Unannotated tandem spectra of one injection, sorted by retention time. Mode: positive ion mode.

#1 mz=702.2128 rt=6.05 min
223.062 483 / 225.041 230 / 266.998 319 / 297.076 267 / 299.077 279 / 355.070 1000 / 356.067 305 / 359.028 230 / 371.101 790 / 372.108 612 / 429.089 422 / 445.120 331 / 559.507 284 / 663.454 483

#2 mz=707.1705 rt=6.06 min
208.090 20 / 216.927 20 / 218.960 27 / 343.069 23 / 356.168 21 / 357.075 61 / 359.029 53 / 429.091 61 / 432.092 26 / 448.126 21 / 579.946 23 / 637.426 21 / 642.485 23 / 707.169 1000

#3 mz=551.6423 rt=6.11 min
209.081 340 / 244.850 358 / 267.189 321 / 277.251 453 / 280.261 689 / 281.294 434 / 282.274 557 / 287.156 349 / 295.277 302 / 296.256 424 / 298.345 689 / 299.307 1000 / 305.876 302 / 372.745 349

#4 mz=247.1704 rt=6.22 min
80.945 62 / 83.057 62 / 118.967 68 / 124.086 1000 / 125.087 204 / 147.978 71 / 148.085 159 / 165.112 66 / 189.114 87 / 206.149 94 / 207.145 49

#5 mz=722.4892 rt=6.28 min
175.035 104 / 252.122 43 / 279.239 44 / 476.813 43 / 480.836 45 / 495.255 51 / 496.264 57 / 552.338 64 / 607.391 154 / 608.386 46 / 663.466 147 / 664.462 99 / 685.434 1000 / 686.437 424

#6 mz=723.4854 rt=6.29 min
219.136 26 / 496.271 40 / 551.341 45 / 607.389 74 / 608.399 31 / 663.449 142 / 664.468 66 / 665.471 30 / 685.435 1000 / 685.532 27 / 686.443 282 / 687.432 50 / 704.457 29 / 721.485 26

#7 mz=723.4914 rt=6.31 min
383.150 25 / 439.215 31 / 495.250 29 / 551.335 73 / 607.388 70 / 608.389 21 / 663.457 246 / 664.459 117 / 665.465 24 / 685.436 1000 / 686.378 30 / 686.436 396 / 687.442 35

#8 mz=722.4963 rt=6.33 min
80.946 29 / 342.770 47 / 398.963 35 / 439.198 54 / 495.263 122 / 551.328 77 / 552.321 28 / 607.395 155 / 608.386 63 / 663.455 151 / 664.452 100 / 685.436 1000 / 686.442 284 / 687.434 51

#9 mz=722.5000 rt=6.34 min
292.240 23 / 495.270 81 / 496.261 24 / 542.192 22 / 551.332 73 / 552.330 50 / 553.333 29 / 607.384 84 / 663.454 223 / 664.393 23 / 664.458 101 / 665.471 40 / 685.438 1000 / 686.434 251

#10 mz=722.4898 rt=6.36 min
221.004 26 / 285.816 29 / 346.802 32 / 383.168 26 / 383.245 29 / 495.260 28 / 496.260 35 / 551.334 65 / 607.388 140 / 608.398 28 / 663.454 251 / 664.461 135 / 685.438 1000 / 686.438 210

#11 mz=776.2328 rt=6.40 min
223.065 209 / 281.049 201 / 297.082 209 / 299.058 521 / 300.063 218 / 355.068 688 / 356.068 182 / 357.071 271 / 359.035 182 / 371.100 1000 / 372.101 647 / 429.094 439 / 430.094 240 / 445.123 386

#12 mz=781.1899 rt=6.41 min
225.042 42 / 298.074 53 / 299.064 44 / 301.063 44 / 343.015 47 / 355.070 126 / 356.071 49 / 361.021 73 / 371.108 60 / 372.103 72 / 431.077 39 / 446.122 66 / 505.105 36 / 781.188 1000

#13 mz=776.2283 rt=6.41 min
223.062 401 / 266.999 221 / 299.061 483 / 341.017 259 / 355.070 1000 / 356.071 224 / 359.027 292 / 371.106 694 / 372.101 310 / 373.106 415 / 429.090 595 / 430.083 208 / 431.104 262 / 445.117 354

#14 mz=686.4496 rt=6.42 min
226.949 817 / 238.854 857 / 267.851 612 / 383.073 551 / 437.784 510 / 535.373 572 / 591.137 878 / 602.475 572 / 613.609 531 / 633.050 572 / 646.455 1000 / 680.512 653 / 683.515 694 / 684.478 653

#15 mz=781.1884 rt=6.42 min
239.093 40 / 356.092 46 / 357.068 51 / 359.026 38 / 369.226 38 / 371.095 74 / 372.097 46 / 373.098 39 / 378.874 38 / 401.745 62 / 430.091 44 / 446.134 63 / 505.112 41 / 781.187 1000

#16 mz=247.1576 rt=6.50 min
90.974 69 / 124.086 1000 / 125.080 92 / 147.965 101 / 165.119 76 / 204.145 42 / 235.890 46

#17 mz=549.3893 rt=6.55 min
90.976 1000 / 178.020 689 / 191.902 640 / 264.845 803 / 284.803 541 / 284.822 475 / 289.907 525 / 292.112 525 / 302.808 623 / 352.797 623 / 358.305 640 / 381.114 525 / 383.199 590 / 383.930 492

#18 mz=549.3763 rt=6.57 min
90.977 377 / 99.121 286 / 190.908 347 / 258.816 428 / 281.287 316 / 298.347 510 / 299.358 541 / 322.962 347 / 331.749 541 / 338.790 408 / 380.035 306 / 434.779 398 / 529.498 316 / 549.383 1000

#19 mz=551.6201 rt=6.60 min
80.945 117 / 90.976 138 / 121.092 138 / 158.966 297 / 190.915 121 / 200.822 201 / 355.154 134 / 366.859 167 / 370.732 125 / 370.803 121 / 377.266 121 / 549.340 117 / 549.462 121 / 551.626 1000

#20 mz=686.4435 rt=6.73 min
80.946 286 / 191.903 135 / 192.078 157 / 254.822 117 / 260.952 106 / 288.952 161 / 313.207 106 / 353.256 161 / 363.250 110 / 429.691 106 / 541.787 154 / 683.280 132 / 683.415 139 / 686.438 1000

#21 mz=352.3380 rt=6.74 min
75.028 135 / 127.095 182 / 133.105 99 / 143.115 90 / 145.102 159 / 146.107 92 / 155.183 90 / 184.895 108 / 284.819 146 / 329.285 105 / 329.322 1000 / 330.324 336 / 350.265 121 / 352.335 529

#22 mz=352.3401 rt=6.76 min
87.063 164 / 90.978 132 / 128.097 136 / 129.107 75 / 134.105 65 / 147.120 150 / 165.116 81 / 175.152 83 / 176.149 65 / 203.179 79 / 238.044 101 / 329.324 1000 / 330.328 103 / 352.338 172

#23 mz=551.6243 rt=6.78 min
80.947 97 / 206.888 122 / 256.814 97 / 278.800 100 / 286.096 106 / 298.346 270 / 310.827 100 / 312.765 97 / 342.866 100 / 350.912 103 / 419.790 100 / 505.238 103 / 549.341 103 / 551.630 1000

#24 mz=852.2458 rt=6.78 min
289.127 215 / 297.084 205 / 299.064 285 / 355.069 1000 / 356.070 640 / 359.030 265 / 371.100 955 / 372.096 240 / 373.091 305 / 429.085 260 / 445.122 480 / 446.116 450 / 447.114 345 / 579.129 230

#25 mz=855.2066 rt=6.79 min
299.074 100 / 341.016 114 / 355.071 132 / 356.071 280 / 357.066 185 / 371.104 152 / 372.103 328 / 373.095 91 / 429.092 101 / 430.093 88 / 445.115 99 / 447.122 86 / 518.654 89 / 855.206 1000

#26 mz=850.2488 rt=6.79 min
223.064 309 / 281.050 268 / 283.044 180 / 297.083 177 / 299.059 503 / 355.069 1000 / 357.066 229 / 359.027 180 / 359.066 185 / 371.102 978 / 372.106 304 / 445.120 232 / 446.122 218 / 447.113 218

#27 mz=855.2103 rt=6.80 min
223.060 95 / 300.066 53 / 355.064 138 / 356.069 157 / 357.065 111 / 358.068 51 / 361.028 56 / 371.105 237 / 372.095 99 / 373.103 81 / 422.814 54 / 447.116 79 / 852.255 58 / 855.206 1000

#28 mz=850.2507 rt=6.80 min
223.064 144 / 239.098 127 / 285.012 147 / 355.073 345 / 356.062 159 / 357.068 134 / 359.031 153 / 371.101 1000 / 372.103 416 / 373.107 121 / 415.045 157 / 429.082 489 / 431.094 207 / 445.115 246

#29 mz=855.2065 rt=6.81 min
167.823 88 / 267.002 96 / 299.067 90 / 355.072 199 / 356.061 107 / 357.081 134 / 371.100 159 / 372.103 155 / 373.107 132 / 445.127 107 / 446.115 94 / 447.114 149 / 852.578 82 / 855.207 1000

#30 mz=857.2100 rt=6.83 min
299.033 134 / 326.997 99 / 358.072 116 / 379.929 119 / 417.092 102 / 469.739 99 / 486.993 105 / 508.788 108 / 519.254 116 / 542.715 119 / 576.931 122 / 855.202 1000 / 855.704 99 / 857.206 459

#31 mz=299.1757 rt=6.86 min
109.100 1000 / 121.105 833 / 130.004 643 / 196.097 381 / 280.194 571 / 282.279 929

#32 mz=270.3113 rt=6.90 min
151.910 667 / 176.982 933 / 186.222 1000 / 229.953 833 / 268.199 933

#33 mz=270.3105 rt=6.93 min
111.108 834 / 186.225 867 / 187.226 1000 / 200.865 867 / 227.093 901 / 254.252 600

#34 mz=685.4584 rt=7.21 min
197.928 1000 / 254.876 611 / 272.901 777 / 298.971 759 / 304.838 648 / 363.842 722 / 399.210 759 / 420.896 685 / 448.749 611 / 467.222 889 / 571.370 851 / 606.478 685 / 615.148 685 / 630.577 889

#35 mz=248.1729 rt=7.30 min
80.945 73 / 124.087 1000 / 125.083 50 / 127.087 38 / 133.975 45 / 148.083 38 / 185.881 31 / 189.115 40 / 190.893 30 / 206.140 119

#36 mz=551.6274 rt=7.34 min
80.930 115 / 80.948 164 / 90.980 118 / 142.939 268 / 144.933 146 / 146.097 129 / 156.990 139 / 190.971 129 / 204.983 112 / 216.977 105 / 298.345 282 / 299.356 108 / 423.128 139 / 551.628 1000

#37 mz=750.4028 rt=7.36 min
164.925 89 / 175.036 81 / 219.095 163 / 243.946 110 / 244.999 96 / 356.024 86 / 447.741 84 / 485.388 96 / 693.331 86 / 709.378 1000 / 710.373 297 / 711.379 263 / 712.404 91 / 713.414 108

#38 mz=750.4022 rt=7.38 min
80.950 95 / 215.027 103 / 348.826 95 / 412.865 113 / 446.713 124 / 469.199 93 / 654.329 150 / 693.370 196 / 696.345 178 / 709.386 1000 / 710.382 363 / 711.377 451 / 712.375 263 / 713.378 142

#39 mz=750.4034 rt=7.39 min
80.947 109 / 196.998 91 / 216.924 140 / 333.063 120 / 410.232 86 / 417.310 98 / 653.319 91 / 693.335 98 / 695.341 213 / 709.384 1000 / 710.376 342 / 711.388 346 / 712.314 113 / 712.395 160

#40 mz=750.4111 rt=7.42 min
213.014 107 / 412.863 104 / 464.806 127 / 505.190 171 / 653.298 139 / 693.350 197 / 696.354 113 / 709.299 185 / 709.383 1000 / 710.384 257 / 711.340 124 / 711.386 344 / 712.391 136 / 713.400 191

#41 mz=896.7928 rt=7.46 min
158.968 111 / 200.951 108 / 216.922 155 / 226.953 1000 / 282.887 114 / 284.892 117 / 352.898 120 / 362.922 149 / 452.884 123 / 456.683 111 / 484.035 123 / 556.855 135 / 563.820 117 / 624.843 187

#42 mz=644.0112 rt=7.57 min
204.889 113 / 230.885 81 / 231.100 81 / 280.879 79 / 335.689 76 / 370.921 63 / 469.770 66 / 538.847 60 / 545.634 71 / 546.852 68 / 570.678 76 / 576.201 113 / 626.226 76 / 644.007 1000

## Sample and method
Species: Homo sapiens
Acquired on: maXis
Preparation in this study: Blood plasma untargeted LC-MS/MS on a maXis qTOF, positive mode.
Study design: Human blood plasma was collected over time after a dose of probe drugs (omeprazole, dextromethorphan, caffeine, midazolam) before and after antibiotic treatment to test how the gut microbiome affects drug metabolism. The data also serve to test ion identity networking.
Material: blood plasma
Method: LC-MS/MS positive mode maXis
Time: 300 min after dosing
Clinical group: after antibiotics
Treatment: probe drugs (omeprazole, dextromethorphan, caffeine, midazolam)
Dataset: INN - Drug Metabolism Blood
